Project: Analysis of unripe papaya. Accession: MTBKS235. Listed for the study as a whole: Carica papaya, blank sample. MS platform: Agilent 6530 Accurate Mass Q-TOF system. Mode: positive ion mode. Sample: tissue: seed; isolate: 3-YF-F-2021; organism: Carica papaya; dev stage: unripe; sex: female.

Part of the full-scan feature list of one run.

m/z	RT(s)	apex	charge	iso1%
450.018	560	1.2e3	-	-
128.024	561	1.1e3	-	-
332.098	561	2.0e3	-	-
243.133	561	1.5e3	-	-
410.054	562	3.1e3	-	-
384.014	562	1.6e3	1	35
133.066	562	1.3e3	-	-
158.000	563	1.6e3	-	-
182.979	564	1.4e3	-	-
261.142	564	2.6e3	-	-
157.997	565	1.5e3	-	-
182.976	566	1.4e3	-	-
312.088	568	1.5e3	-	-
130.965	568	1.5e3	-	-
116.051	569	1.2e3	-	-
232.977	570	1.2e3	-	-
68.982	570	1.3e3	-	-
130.963	571	1.7e3	-	-
158.000	571	1.6e3	-	-
434.027	572	1.9e3	1	29
331.104	572	1.4e3	-	-
128.951	573	1.5e3	-	-
140.957	573	1.2e3	-	-
152.038	574	1.5e3	-	-
129.020	574	1.4e3	-	-
151.949	574	2.0e3	-	-
96.961	574	1.5e3	-	-
182.982	575	1.5e3	-	-
434.022	577	1.3e3	-	-
153.033	578	1.2e3	-	-
140.954	578	1.3e3	-	-
158.001	579	1.6e3	-	-
231.169	579	1.5e3	-	-
116.052	579	1.3e3	-	-
153.949	580	1.5e3	-	-
116.054	581	1.3e3	-	-
128.025	581	1.4e3	-	-
432.022	584	1.2e3	1	43
169.049	584	1.4e3	-	-
223.989	584	1.1e3	-	-
81.937	585	1.2e3	-	-
134.059	585	2.0e3	-	-
182.979	585	1.9e3	-	-
129.019	586	1.3e3	-	-
128.023	587	1.4e3	-	-
185.065	591	1.1e3	-	-
153.033	591	1.3e3	-	-
182.978	591	1.7e3	-	-
140.954	592	1.6e3	-	-
153.948	592	1.5e3	-	-
128.024	593	1.7e3	-	-
116.052	593	1.3e3	-	-
175.974	593	1.2e3	-	-
122.963	595	2.1e3	-	-
232.975	595	1.3e3	-	-
149.044	596	1.6e3	-	-
139.963	597	1.1e3	-	-
152.035	598	1.6e3	-	-
128.951	598	1.3e3	-	-
223.986	599	1.6e3	-	-
129.021	601	1.5e3	-	-
133.066	601	1.5e3	-	-
149.041	601	1.3e3	-	-
130.965	601	1.7e3	-	-
232.978	601	1.5e3	-	-
140.953	601	1.3e3	-	-
149.045	603	1.2e3	-	-
151.948	603	2.4e3	-	-
175.975	603	1.3e3	-	-
182.975	604	1.6e3	-	-
140.957	606	1.2e3	-	-
158.000	607	2.0e3	-	-
182.979	607	1.9e3	-	-
185.063	608	1.2e3	-	-
152.035	611	1.6e3	-	-
182.979	611	1.8e3	-	-
129.020	613	1.3e3	-	-
153.031	613	1.2e3	-	-
140.952	613	1.3e3	-	-
152.035	615	1.7e3	-	-
182.979	615	1.8e3	-	-
128.023	616	1.7e3	-	-
133.066	616	1.3e3	-	-
128.950	617	1.4e3	-	-
129.021	618	1.4e3	-	-
153.951	618	1.2e3	-	-
140.955	619	1.8e3	-	-
223.989	620	1.3e3	-	-
129.019	622	1.3e3	-	-
143.000	625	3.3e3	-	-
140.954	626	1.5e3	-	-
254.063	626	1.5e3	-	-
140.951	626	1.4e3	-	-
158.000	626	1.9e3	-	-
182.978	627	1.9e3	-	-
149.043	627	1.3e3	-	-
223.986	629	1.4e3	-	-
185.063	629	1.1e3	-	-
182.975	629	1.7e3	-	-
140.956	632	1.2e3	-	-
223.988	633	1.2e3	-	-
153.031	633	1.3e3	-	-
182.978	634	2.0e3	-	-
175.974	635	1.6e3	-	-
153.947	636	1.8e3	-	-
129.021	636	1.3e3	-	-
223.985	636	1.1e3	-	-
185.061	637	1.2e3	-	-
169.049	637	1.2e3	-	-
116.052	640	1.3e3	-	-
140.954	640	1.3e3	-	-
154.964	640	1.2e3	-	-
153.033	640	1.2e3	-	-
152.038	642	1.3e3	-	-
121.051	642	2.8e3	-	-
158.003	643	1.8e3	-	-
128.951	643	1.6e3	-	-
185.065	644	1.2e3	-	-
152.035	647	1.5e3	-	-
223.991	647	1.3e3	-	-
152.039	648	1.2e3	-	-
140.955	650	1.5e3	-	-
158.000	650	2.0e3	-	-
182.977	651	1.6e3	-	-
232.977	651	1.3e3	-	-
153.035	652	1.4e3	-	-
140.957	652	1.2e3	-	-
152.037	654	1.4e3	-	-
223.986	654	1.3e3	-	-
185.063	655	1.2e3	-	-
223.988	656	1.3e3	-	-
140.954	657	1.6e3	-	-
96.961	657	1.8e3	-	-
153.032	659	1.2e3	-	-
232.977	659	1.2e3	-	-
112.956	659	1.2e3	-	-
182.978	661	1.8e3	-	-
128.951	661	1.6e3	-	-
153.031	661	1.5e3	-	-
111.009	662	3.4e3	-	-
223.986	662	1.5e3	-	-
232.979	662	1.3e3	-	-
175.974	663	1.2e3	-	-
116.052	665	1.3e3	-	-
151.948	667	2.5e3	-	-
182.977	667	1.8e3	-	-
158.000	669	1.6e3	-	-
232.977	670	1.4e3	-	-
223.986	670	1.2e3	-	-
152.035	672	1.7e3	-	-
128.952	673	1.4e3	-	-
130.964	673	2.1e3	-	-
153.948	674	1.8e3	-	-
129.021	675	1.4e3	-	-
157.964	675	1.2e3	-	-
153.946	676	1.3e3	-	-
112.006	677	3.2e3	-	-
175.975	677	1.3e3	-	-
153.031	678	1.4e3	-	-
232.978	681	1.4e3	-	-
66.019	681	1.5e3	-	-
153.029	682	1.4e3	-	-
223.984	683	1.6e3	-	-
182.979	683	2.2e3	-	-
139.964	683	1.2e3	-	-
116.052	684	1.4e3	-	-
133.066	685	1.6e3	-	-
223.987	685	1.5e3	-	-
232.978	686	1.4e3	-	-
128.950	687	1.7e3	-	-
153.031	688	1.3e3	-	-
185.063	688	1.3e3	-	-
129.019	691	1.3e3	-	-
128.024	691	1.9e3	-	-
88.931	691	1.2e3	-	-
152.036	694	1.7e3	-	-
154.964	694	1.2e3	-	-
129.019	694	1.5e3	-	-
176.929	694	1.2e3	-	-
175.973	695	1.4e3	-	-
152.038	698	1.4e3	-	-
128.951	698	1.4e3	-	-
129.023	698	1.3e3	-	-
169.051	698	1.3e3	-	-
158.000	699	1.8e3	-	-
175.974	700	1.3e3	-	-
129.020	701	1.4e3	-	-
128.949	702	1.4e3	-	-
153.032	703	1.4e3	-	-
68.982	703	1.3e3	-	-
182.977	704	2.1e3	-	-
133.066	706	1.7e3	-	-
182.979	708	1.9e3	-	-
128.951	710	1.7e3	-	-
128.025	711	1.2e3	-	-
158.000	711	2.2e3	-	-
182.975	712	1.9e3	-	-
232.978	713	1.8e3	-	-
156.028	713	1.5e3	-	-
140.954	715	1.7e3	-	-
